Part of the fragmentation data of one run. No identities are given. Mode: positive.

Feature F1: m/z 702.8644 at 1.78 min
226.951 | 100
362.926 | 17
158.964 | 16
90.977 | 9
294.939 | 5
430.914 | 5

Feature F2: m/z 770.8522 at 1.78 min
226.951 | 100
362.926 | 26
158.964 | 14
430.913 | 11
90.977 | 8
294.939 | 6
498.901 | 1
242.926 | 1

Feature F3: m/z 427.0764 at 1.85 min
261.028 | 100
279.039 | 53
321.049 | 34
427.076 | 22
291.039 | 20
265.022 | 16
243.017 | 15
219.018 | 13
201.007 | 12
170.996 | 12

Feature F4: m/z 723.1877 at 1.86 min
441.091 | 100
399.080 | 48
381.071 | 46
261.028 | 44
321.049 | 39
279.039 | 22
351.061 | 12
291.039 | 11
663.390 | 6
215.899 | 5

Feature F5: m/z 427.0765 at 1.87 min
261.028 | 100
279.039 | 57
321.050 | 38
427.077 | 21
291.039 | 21
243.018 | 18
265.023 | 14
201.007 | 11
219.018 | 11
189.007 | 11

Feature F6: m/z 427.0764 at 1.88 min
261.028 | 100
279.039 | 50
321.049 | 40
427.078 | 23
291.038 | 21
243.019 | 17
201.007 | 14
189.007 | 13
265.023 | 12
219.018 | 11

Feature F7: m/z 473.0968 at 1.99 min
339.075 | 100
473.096 | 23
237.027 | 19
219.017 | 14
357.086 | 8
455.086 | 4
279.053 | 2
201.007 | 2
437.078 | 2
312.744 | 1

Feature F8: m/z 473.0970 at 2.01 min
339.075 | 100
473.097 | 23
237.027 | 19
219.017 | 14
357.086 | 6
455.084 | 6
201.007 | 2
279.052 | 2
291.055 | 2
82.880 | 2

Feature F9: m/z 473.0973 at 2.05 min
339.075 | 100
473.097 | 23
237.028 | 17
219.018 | 12
357.085 | 9
455.083 | 5
201.007 | 2
279.053 | 2
437.074 | 1
297.063 | 1

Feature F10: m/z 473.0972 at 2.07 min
339.075 | 100
473.096 | 25
357.085 | 19
237.027 | 17
219.018 | 12
455.086 | 5
412.327 | 2
137.943 | 2
110.135 | 2
78.084 | 2

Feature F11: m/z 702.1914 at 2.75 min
402.070 | 100
339.075 | 80
237.028 | 11
219.018 | 7
357.084 | 5
151.136 | 4
303.676 | 3
82.876 | 3

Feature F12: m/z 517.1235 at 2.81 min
471.118 | 100
339.075 | 67
237.029 | 12
339.111 | 6
219.017 | 6
184.028 | 4
337.061 | 4
70.921 | 4
56.997 | 3
65.005 | 3

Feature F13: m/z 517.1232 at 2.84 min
471.118 | 100
339.075 | 77
237.027 | 11
219.018 | 10
357.085 | 7
339.116 | 5
351.061 | 5
82.884 | 3
102.046 | 3

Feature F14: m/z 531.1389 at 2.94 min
339.075 | 100
485.134 | 23
237.028 | 13
219.018 | 9
357.085 | 7
531.138 | 4
425.111 | 2
385.082 | 1
237.048 | 1

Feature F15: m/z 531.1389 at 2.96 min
339.075 | 100
485.132 | 23
237.028 | 13
357.087 | 10
219.017 | 9
425.111 | 3
531.137 | 2
82.919 | 2
61.897 | 2
495.007 | 2

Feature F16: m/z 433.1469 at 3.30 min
433.146 | 100
397.032 | 14
238.950 | 6
87.077 | 6
61.057 | 6
72.986 | 5

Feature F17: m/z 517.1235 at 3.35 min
471.117 | 100
339.075 | 36
357.085 | 32
237.029 | 4
68.882 | 2
327.727 | 2
98.137 | 2

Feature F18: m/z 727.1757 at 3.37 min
471.116 | 100
339.074 | 24
357.086 | 18
597.715 | 5
264.177 | 4
216.063 | 4
93.968 | 4
102.876 | 4

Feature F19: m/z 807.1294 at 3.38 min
551.070 | 100
489.070 | 47
533.061 | 35
509.060 | 33
331.034 | 32
507.083 | 29
409.060 | 28
355.033 | 27
313.023 | 27
471.061 | 26

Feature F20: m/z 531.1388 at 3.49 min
339.075 | 100
357.086 | 78
485.133 | 61
237.029 | 7
219.018 | 5
279.053 | 5
417.701 | 3
223.131 | 3
212.212 | 2

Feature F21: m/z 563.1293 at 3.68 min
517.123 | 100
403.090 | 24
535.132 | 19
351.060 | 13
427.090 | 13
445.099 | 12
415.370 | 9
167.070 | 8
313.060 | 7
189.008 | 7

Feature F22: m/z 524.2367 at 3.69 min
181.086 | 100
185.081 | 49
472.117 | 7
85.029 | 6
291.317 | 6
71.049 | 5

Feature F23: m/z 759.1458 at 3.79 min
519.081 | 100
457.081 | 90
413.091 | 67
315.039 | 56
339.038 | 55
297.028 | 55
253.038 | 46
439.070 | 42
459.060 | 42
395.080 | 42

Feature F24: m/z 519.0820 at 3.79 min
253.039 | 100
279.018 | 86
297.028 | 78
255.018 | 69
315.038 | 59
271.049 | 45
413.091 | 39
252.030 | 29
339.039 | 27
399.050 | 26

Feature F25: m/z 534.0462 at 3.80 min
268.003 | 100
55.935 | 85
211.977 | 64
354.056 | 58
181.966 | 56
249.991 | 53
298.065 | 47
237.993 | 43
219.981 | 40
178.979 | 39

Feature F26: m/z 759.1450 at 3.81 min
519.081 | 100
457.080 | 88
413.091 | 67
339.039 | 63
297.028 | 62
315.039 | 61
253.038 | 59
397.059 | 50
459.060 | 48
395.080 | 44

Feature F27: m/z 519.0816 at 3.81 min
253.038 | 100
279.018 | 74
297.028 | 70
255.017 | 70
315.038 | 49
271.049 | 47
413.091 | 37
252.031 | 36
235.028 | 35
439.071 | 30

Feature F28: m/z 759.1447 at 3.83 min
519.081 | 100
457.080 | 79
339.038 | 52
413.090 | 49
297.028 | 49
253.038 | 45
459.059 | 44
315.039 | 43
501.070 | 39
397.059 | 34

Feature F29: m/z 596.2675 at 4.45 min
464.127 | 100
344.084 | 53
446.116 | 53
428.106 | 29
343.081 | 27
463.124 | 22
445.113 | 13
398.095 | 11
368.084 | 8
427.101 | 7

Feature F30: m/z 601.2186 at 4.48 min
249.112 | 100
409.154 | 83
250.115 | 81
427.164 | 53
555.208 | 41
207.065 | 13
124.016 | 8
208.069 | 8
260.101 | 8
72.070 | 7

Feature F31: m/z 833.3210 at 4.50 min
833.320 | 100
671.267 | 36
606.228 | 17
444.176 | 12
189.052 | 12
352.113 | 5
207.065 | 4
457.187 | 4
745.791 | 3
630.183 | 3

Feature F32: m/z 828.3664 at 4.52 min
249.112 | 100
167.070 | 95
361.164 | 41
193.086 | 28
389.157 | 25
371.147 | 21
181.086 | 18
223.097 | 14
405.192 | 12
183.065 | 12

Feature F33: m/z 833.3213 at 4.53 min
833.320 | 100
671.265 | 30
444.176 | 14
189.051 | 12
606.227 | 11
808.970 | 5
445.185 | 4
583.599 | 4
336.292 | 4
96.092 | 4

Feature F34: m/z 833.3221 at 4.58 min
833.319 | 100
623.247 | 30
444.175 | 13
445.184 | 10
189.052 | 9
203.053 | 6
814.677 | 4
428.313 | 3
737.429 | 3
759.813 | 3

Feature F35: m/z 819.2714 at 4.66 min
207.065 | 100
151.039 | 34
175.039 | 10
169.050 | 7
351.109 | 6
369.118 | 5
295.080 | 5
313.093 | 3
121.065 | 2
147.044 | 2

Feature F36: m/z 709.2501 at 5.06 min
207.065 | 100
175.075 | 32
175.039 | 25
137.060 | 15
163.077 | 7
323.127 | 6
291.102 | 5
151.040 | 5
572.140 | 4
119.048 | 3

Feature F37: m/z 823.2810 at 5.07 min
207.065 | 100
137.060 | 28
175.039 | 16
401.138 | 8
253.086 | 8
321.113 | 8
369.117 | 6
419.147 | 5
163.075 | 5
389.138 | 5

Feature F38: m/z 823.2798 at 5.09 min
207.065 | 100
137.060 | 26
175.039 | 16
401.139 | 10
253.086 | 8
321.112 | 8
506.195 | 7
351.110 | 7
369.118 | 5
163.074 | 4

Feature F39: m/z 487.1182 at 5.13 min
487.117 | 100
341.096 | 76
469.105 | 20
441.112 | 7
411.101 | 6
459.122 | 6
427.097 | 6
313.100 | 5
164.040 | 5
189.049 | 4

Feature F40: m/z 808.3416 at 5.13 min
207.065 | 100
167.070 | 16
369.118 | 11
405.190 | 8
175.040 | 7
351.108 | 6
193.087 | 6
163.076 | 5
387.182 | 4
355.155 | 3

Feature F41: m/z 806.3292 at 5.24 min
207.065 | 100
249.112 | 67
523.228 | 27
521.213 | 15
522.224 | 14
175.038 | 9
455.175 | 8
520.205 | 7
369.117 | 7
233.118 | 6

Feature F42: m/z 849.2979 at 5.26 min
151.039 | 100
175.075 | 50
137.060 | 36
299.092 | 34
329.102 | 23
163.076 | 17
323.127 | 14
291.102 | 10
345.097 | 8
177.091 | 8

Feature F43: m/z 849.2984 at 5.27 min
151.039 | 100
175.075 | 53
137.060 | 43
299.091 | 37
329.101 | 26
163.075 | 23
323.128 | 14
291.102 | 11
199.076 | 10
325.143 | 9

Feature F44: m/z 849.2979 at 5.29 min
151.039 | 100
175.075 | 49
137.060 | 41
299.091 | 33
329.100 | 19
163.076 | 15
323.128 | 14
291.102 | 9
161.060 | 7
295.081 | 5

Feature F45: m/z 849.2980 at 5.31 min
151.039 | 100
175.076 | 49
137.059 | 48
299.092 | 41
329.102 | 20
163.075 | 17
291.102 | 13
323.128 | 11
779.561 | 7
422.003 | 7

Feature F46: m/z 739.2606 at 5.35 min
207.065 | 100
167.070 | 34
175.038 | 23
175.075 | 13
341.137 | 9
187.076 | 9
351.109 | 7
321.110 | 5
76.908 | 5
550.762 | 5

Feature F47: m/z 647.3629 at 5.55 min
647.361 | 100
336.659 | 19
147.899 | 7
243.907 | 7
85.006 | 6
314.932 | 6

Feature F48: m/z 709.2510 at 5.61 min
207.065 | 100
175.075 | 19
175.039 | 15
137.059 | 13
336.673 | 8
163.075 | 7
351.106 | 5
291.101 | 5
161.060 | 4
288.987 | 3

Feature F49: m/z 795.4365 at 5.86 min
795.435 | 100
336.716 | 11
745.790 | 10
336.682 | 9
768.188 | 7
392.883 | 7
591.081 | 7
472.526 | 6
89.921 | 6

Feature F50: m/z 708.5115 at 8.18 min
551.329 | 100
495.266 | 95
607.391 | 80
663.453 | 51
439.202 | 13
57.071 | 3
607.494 | 1
383.142 | 1
89.060 | 1
460.381 | 1

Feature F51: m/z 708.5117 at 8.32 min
495.266 | 100
551.328 | 98
607.391 | 89
663.453 | 57
439.203 | 14
571.433 | 3
57.071 | 2
658.370 | 1

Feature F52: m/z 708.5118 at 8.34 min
551.329 | 100
495.266 | 91
607.391 | 88
663.453 | 56
439.203 | 13
571.436 | 4
57.071 | 3
383.138 | 1
184.073 | 1
377.011 | 1

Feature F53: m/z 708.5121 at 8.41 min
495.266 | 100
551.329 | 100
607.391 | 99
663.453 | 60
439.201 | 16
57.071 | 2
82.873 | 2
306.705 | 2
622.231 | 2
629.510 | 2

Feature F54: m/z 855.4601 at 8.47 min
855.461 | 100
577.236 | 77
599.220 | 75
282.982 | 27
300.991 | 25
283.020 | 22
595.246 | 19
313.274 | 12
184.074 | 12
335.260 | 11

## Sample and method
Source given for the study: Viridiplantae
Mass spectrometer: Orbitrap Fusion
Setting: botanical garden, adult live plants
Material: leaf
Dataset: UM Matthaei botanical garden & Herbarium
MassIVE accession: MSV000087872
